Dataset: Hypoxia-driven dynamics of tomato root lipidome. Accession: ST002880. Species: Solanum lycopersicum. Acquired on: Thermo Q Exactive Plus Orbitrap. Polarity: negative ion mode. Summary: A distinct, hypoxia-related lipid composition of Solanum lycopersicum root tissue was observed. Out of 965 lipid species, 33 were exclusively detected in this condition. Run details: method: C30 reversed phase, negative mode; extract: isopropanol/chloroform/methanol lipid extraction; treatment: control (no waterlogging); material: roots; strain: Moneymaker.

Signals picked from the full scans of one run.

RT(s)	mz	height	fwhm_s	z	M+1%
16	162.8381	1.0e5	10	-	-
16	150.8885	9.5e4	15	-	-
16	115.9591	8.8e4	16	-	-
16	179.8397	7.2e4	15	-	-
16	203.8438	6.2e4	13	-	-
16	163.8393	6.1e4	13	-	-
16	171.8597	5.8e4	11	-	-
16	118.9351	5.5e4	39	-	-
18	142.9279	5.6e5	17	1	4
18	247.8796	1.4e5	13	-	-
18	119.9306	1.1e5	39	-	-
18	371.8860	8.6e4	20	1	26
18	144.9162	7.6e4	15	-	-
18	201.8585	7.3e4	36	-	-
18	144.8668	6.1e4	10	-	-
18	116.9679	5.4e4	14	-	-
19	100.9245	4.9e5	20	-	-
19	136.8905	4.6e5	18	-	-
19	146.9207	2.4e5	22	-	-
19	153.8676	1.9e5	11	-	-
19	257.8192	1.7e5	10	-	-
19	135.8936	1.6e5	18	-	-
19	321.8142	1.5e5	11	-	-
19	273.8274	1.2e5	10	-	-
19	155.8645	1.2e5	11	-	-
19	115.9150	1.0e5	18	-	-
19	146.9302	9.6e4	41	-	-
19	169.8626	9.1e4	13	-	-
19	144.9174	8.2e4	10	-	-
19	234.8197	7.9e4	11	-	-
19	181.8367	7.6e4	10	-	-
19	231.8846	7.2e4	14	-	-
19	329.8463	6.8e4	14	-	-
19	116.9237	6.6e4	21	-	-
19	165.8364	5.9e4	10	-	-
19	228.9054	5.8e4	21	-	-
19	169.8331	5.6e4	12	-	-
21	200.8583	2.8e5	36	-	-
21	187.9260	8.4e4	39	-	-
21	160.9174	7.8e4	41	-	-
21	135.9013	6.7e4	17	-	-
22	117.9178	4.2e5	14	-	-
22	258.9009	3.5e5	36	-	-
22	303.8986	2.8e5	37	1	30
22	117.9238	1.3e5	28	-	-
22	293.8699	1.2e5	17	-	-
23	257.9086	4.6e5	39	-	-
23	213.9182	2.5e5	41	-	-
23	210.9160	8.2e4	39	-	-
25	213.9103	1.6e5	26	-	-
25	115.8786	9.4e4	20	-	-
25	259.9008	8.3e4	36	-	-
26	199.8505	3.9e5	36	-	-
26	119.9230	2.1e5	39	-	-
26	244.8487	7.4e4	21	-	-
29	144.8653	6.2e4	21	-	-
32	100.9246	4.7e5	5	-	-
32	190.9206	1.8e5	39	-	-
32	113.0232	1.2e5	5	-	-
32	115.9604	9.9e4	25	-	-
32	144.9796	7.0e4	28	-	-
34	190.9277	2.8e5	20	-	-
35	120.9213	5.8e4	39	-	-
37	340.8598	1.1e5	22	-	-
37	158.8920	5.5e4	4	-	-
37	116.8860	5.3e4	16	-	-
38	129.9351	1.1e5	34	-	-
38	146.9376	1.0e5	26	-	-
39	100.9246	4.7e5	5	-	-
39	115.9159	1.0e5	8	-	-
39	116.9314	6.0e4	41	-	-
40	171.9309	8.3e4	28	-	-
40	200.8509	9.4e4	36	-	-
42	148.9177	2.7e5	23	-	-
42	158.8921	5.7e4	10	-	-
42	287.9037	5.4e4	33	1	33
42	150.9900	5.3e4	17	-	-
43	342.8551	3.5e5	18	-	-
43	101.9228	1.4e5	42	-	-
44	134.8938	4.0e5	5	-	-
44	145.9256	1.5e5	41	-	-
44	196.9212	1.4e5	22	-	-
44	148.9379	1.4e5	22	-	-
44	115.9591	1.0e5	9	-	-
44	343.8523	9.7e4	22	-	-
44	106.9171	7.0e4	17	-	-
44	236.0827	6.2e4	16	-	-
45	146.9222	5.7e5	21	1	18
45	341.8574	2.8e5	19	-	-
46	174.9255	1.6e5	42	1	15
46	129.9351	1.3e5	8	-	-
46	332.8267	1.0e5	23	-	-
46	115.9160	9.4e4	5	-	-
46	163.9209	9.0e4	41	-	-
46	102.9321	7.6e4	17	-	-
46	144.9175	7.2e4	21	-	-
46	144.9773	6.9e4	12	-	-
48	100.9246	5.3e5	12	-	-
48	131.9144	3.5e5	11	-	-
48	101.9400	2.7e5	7	-	-
